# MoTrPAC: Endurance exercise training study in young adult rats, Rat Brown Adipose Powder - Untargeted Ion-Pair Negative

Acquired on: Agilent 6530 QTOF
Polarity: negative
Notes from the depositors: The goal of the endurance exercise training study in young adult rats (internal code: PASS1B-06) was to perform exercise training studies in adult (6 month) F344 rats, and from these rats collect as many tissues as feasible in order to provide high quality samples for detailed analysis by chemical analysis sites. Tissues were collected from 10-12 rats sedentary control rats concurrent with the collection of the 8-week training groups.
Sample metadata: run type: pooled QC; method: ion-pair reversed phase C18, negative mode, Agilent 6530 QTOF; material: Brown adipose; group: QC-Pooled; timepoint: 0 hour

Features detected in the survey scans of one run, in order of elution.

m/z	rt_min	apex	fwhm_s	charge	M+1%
410.939	0.15	3.4e3	52	-	-
362.292	0.20	2.3e3	9	-	-
658.934	0.22	2.2e3	16	-	-
616.935	0.25	2.3e3	8	-	-
119.036	0.32	3.2e3	6	-	-
600.952	0.43	2.4e3	39	-	-
492.949	0.45	3.2e3	14	-	-
552.888	0.45	2.9e3	42	-	-
514.954	0.47	2.8e3	32	-	-
532.920	0.50	2.8e3	33	-	-
658.938	0.50	2.4e3	41	-	-
450.925	0.55	2.2e3	9	-	-
540.971	0.60	3.3e3	39	-	-
638.970	0.60	2.9e3	20	-	-
368.919	0.63	2.8e3	26	-	-
616.929	0.67	3.0e3	30	-	-
482.981	0.81	3.5e3	33	-	-
370.917	0.81	2.5e3	34	-	-
358.964	0.81	2.5e3	47	-	-
638.953	0.81	2.3e3	6	-	-
558.960	0.86	3.0e3	35	-	-
618.921	0.86	2.4e3	23	-	-
210.922	0.93	2.7e3	6	-	-
492.948	0.96	2.5e3	20	-	-
767.000	1.00	8.2e3	5	-	-
602.989	1.00	7.1e3	10	-	-
1048.954	1.01	6.6e3	7	-	-
1032.983	1.01	4.7e3	6	-	-
854.956	1.05	1.2e4	5	-	-
928.011	1.05	9.0e3	6	-	-
496.979	1.05	7.2e3	5	-	-
856.955	1.05	7.1e3	6	-	-
676.968	1.05	6.5e3	5	-	-
586.009	1.05	5.3e3	6	-	-
592.961	1.05	4.5e3	5	-	-
690.944	1.05	3.8e3	7	-	-
758.974	1.06	1.0e4	7	-	-
772.949	1.06	9.9e3	6	-	-
1116.955	1.06	8.4e3	6	-	-
1198.958	1.06	6.7e3	4	-	-
1118.951	1.06	5.9e3	5	-	-
774.950	1.06	5.7e3	5	-	-
954.937	1.06	5.5e3	5	-	-
872.932	1.06	3.2e3	4	-	-
1034.946	1.08	8.4e3	6	1	47
952.939	1.08	6.7e3	9	-	-
1132.937	1.08	5.9e3	6	-	-
870.934	1.08	4.9e3	4	-	-
1052.923	1.08	3.3e3	4	-	-
1171.901	1.10	1.0e4	5	-	-
254.979	1.10	9.6e3	6	-	-
648.903	1.10	6.9e3	5	-	-
1060.944	1.10	6.7e3	6	-	-
227.112	1.10	6.0e3	5	-	-
1158.930	1.10	6.0e3	7	-	-
1173.898	1.10	5.6e3	4	-	-
1097.956	1.10	5.5e3	6	-	-
1089.942	1.10	5.5e3	7	-	-
744.888	1.10	5.4e3	4	-	-
1131.964	1.10	4.9e3	8	-	-
1006.998	1.10	4.5e3	6	-	-
1081.975	1.10	3.9e3	6	-	-
881.028	1.10	3.8e3	5	-	-
918.957	1.10	3.1e3	8	-	-
828.891	1.11	1.3e4	5	-	-
1008.879	1.11	1.2e4	5	-	-
924.873	1.11	1.0e4	4	-	-
452.941	1.11	8.8e3	6	-	-
1188.869	1.11	8.1e3	5	-	-
1157.037	1.11	7.2e3	6	-	-
1089.002	1.11	7.1e3	6	-	-
618.954	1.11	7.1e3	6	-	-
354.959	1.11	7.0e3	6	-	-
993.909	1.11	7.0e3	5	-	-
1171.005	1.11	6.9e3	6	1	70
550.923	1.11	6.4e3	5	-	-
926.874	1.11	5.9e3	4	-	-
1098.946	1.11	5.7e3	6	1	60
1008.934	1.11	5.5e3	4	-	-
1016.940	1.11	5.0e3	5	-	-
1049.955	1.11	4.8e3	7	-	-
634.932	1.11	4.6e3	9	-	-
685.067	1.11	4.4e3	5	-	-
1015.940	1.11	4.4e3	4	-	-
1000.965	1.11	4.3e3	6	-	-
701.043	1.11	3.9e3	4	-	-
767.074	1.11	3.8e3	5	-	-
1178.967	1.11	3.0e3	6	-	-
963.039	1.11	2.8e3	5	-	-
1075.025	1.13	8.5e3	5	-	-
1146.997	1.13	3.7e3	7	-	-
239.078	1.21	1.2e4	4	-	-
268.104	1.21	3.5e3	4	-	-
1107.645	1.21	3.1e3	5	-	-
325.126	1.23	9.6e3	8	-	-
127.052	1.23	4.4e3	3	-	-
74.025	1.23	4.3e3	5	-	-
345.143	1.23	3.2e3	3	-	-
750.198	1.25	7.2e3	3	-	-
271.005	1.25	6.5e3	8	-	-
875.211	1.25	6.4e3	4	-	-
721.180	1.25	4.6e3	4	-	-
286.978	1.25	3.7e3	4	-	-
714.108	1.26	9.6e3	4	-	-
1186.633	1.26	6.9e3	3	1	100
1000.228	1.26	5.5e3	4	-	-
628.062	1.26	4.0e3	4	-	-
521.033	1.26	3.2e3	7	-	-
591.088	1.26	2.7e3	4	-	-
459.141	1.26	2.7e3	4	-	-
616.130	1.28	1.1e4	4	1	21
1140.262	1.28	3.9e3	4	-	-
304.071	1.30	5.9e3	8	-	-
339.064	1.30	3.9e3	7	-	-
666.211	1.30	3.8e3	4	-	-
768.258	1.31	1.2e4	4	-	-
643.245	1.31	9.7e3	4	-	-
466.123	1.31	8.7e3	7	1	20
174.090	1.31	4.5e3	6	-	-
642.229	1.33	1.0e4	4	-	-
708.222	1.33	6.4e3	3	-	-
669.206	1.33	2.3e3	5	-	-
310.127	1.35	1.1e4	5	-	-
327.126	1.35	9.7e3	4	-	-
118.052	1.35	7.0e3	7	-	-
714.276	1.35	4.9e3	4	-	-
1045.009	1.35	3.7e3	5	-	-
454.136	1.35	3.3e3	5	-	-
298.115	1.35	2.9e3	7	-	-
334.083	1.35	2.8e3	5	-	-
131.083	1.35	2.6e3	5	-	-
277.060	1.36	6.5e3	5	-	-
114.057	1.36	6.2e3	4	-	-
472.180	1.36	4.0e3	5	-	-
271.106	1.38	4.9e3	5	-	-
98.008	1.38	4.9e3	4	-	-
169.009	1.38	3.3e3	4	-	-
303.131	1.38	3.3e3	5	-	-
411.097	1.38	3.3e3	4	-	-
139.985	1.38	3.1e3	5	-	-
341.110	1.38	2.4e3	6	-	-
173.094	1.40	1.1e4	4	-	-
59.015	1.40	7.0e3	14	-	-
313.129	1.40	6.9e3	4	-	-
542.215	1.40	6.1e3	4	-	-
598.188	1.40	6.1e3	3	-	-
484.198	1.40	4.6e3	4	-	-
637.213	1.40	2.4e3	6	-	-
380.124	1.40	2.3e3	4	-	-
293.063	1.40	2.3e3	8	-	-
168.043	1.41	7.3e3	15	-	-
307.074	1.41	4.6e3	9	-	-
286.061	1.41	3.3e3	5	-	-
103.041	1.41	3.0e3	6	-	-
281.031	1.43	1.0e4	5	-	-
299.138	1.43	1.0e4	6	-	-
464.097	1.43	9.6e3	6	-	-
173.010	1.43	8.0e3	12	-	-
121.088	1.43	5.8e3	7	-	-
359.157	1.43	5.4e3	3	-	-
349.091	1.43	5.3e3	8	-	-
406.149	1.43	5.0e3	4	-	-
243.062	1.43	3.5e3	5	-	-
346.057	1.43	3.4e3	14	-	-
611.143	1.43	3.4e3	8	1	42
383.098	1.43	3.1e3	5	-	-
506.145	1.43	3.1e3	4	-	-
313.010	1.43	3.0e3	9	-	-
436.059	1.43	2.9e3	6	-	-
287.009	1.43	2.9e3	7	-	-
211.001	1.43	2.9e3	6	-	-
448.093	1.43	2.9e3	6	-	-
111.009	1.43	2.6e3	8	-	-
951.187	1.43	2.6e3	4	-	-
279.073	1.45	9.9e3	9	1	21
142.999	1.45	4.6e3	13	-	-
61.989	1.45	4.4e3	14	-	-
355.059	1.45	4.1e3	11	-	-
112.988	1.45	3.9e3	10	-	-
418.133	1.45	3.8e3	8	-	-
412.118	1.45	3.8e3	8	-	-
99.009	1.45	3.8e3	9	-	-
354.108	1.45	2.6e3	7	-	-
643.067	1.45	2.4e3	15	-	-
126.004	1.45	2.3e3	8	-	-
296.135	1.46	5.6e3	9	-	-
292.034	1.46	4.0e3	12	-	-
129.020	1.46	3.7e3	11	-	-
239.115	1.46	3.7e3	16	-	-
413.125	1.46	3.4e3	7	-	-
388.176	1.46	3.1e3	5	-	-
343.162	1.46	2.9e3	5	-	-
494.120	1.46	2.8e3	8	-	-
377.044	1.46	2.7e3	13	-	-
298.020	1.46	2.2e3	11	-	-
198.075	1.48	8.9e3	10	-	-
274.061	1.48	7.2e3	9	-	-
331.119	1.48	3.9e3	7	-	-
361.076	1.48	3.5e3	10	1	37
374.037	1.48	3.2e3	11	-	-
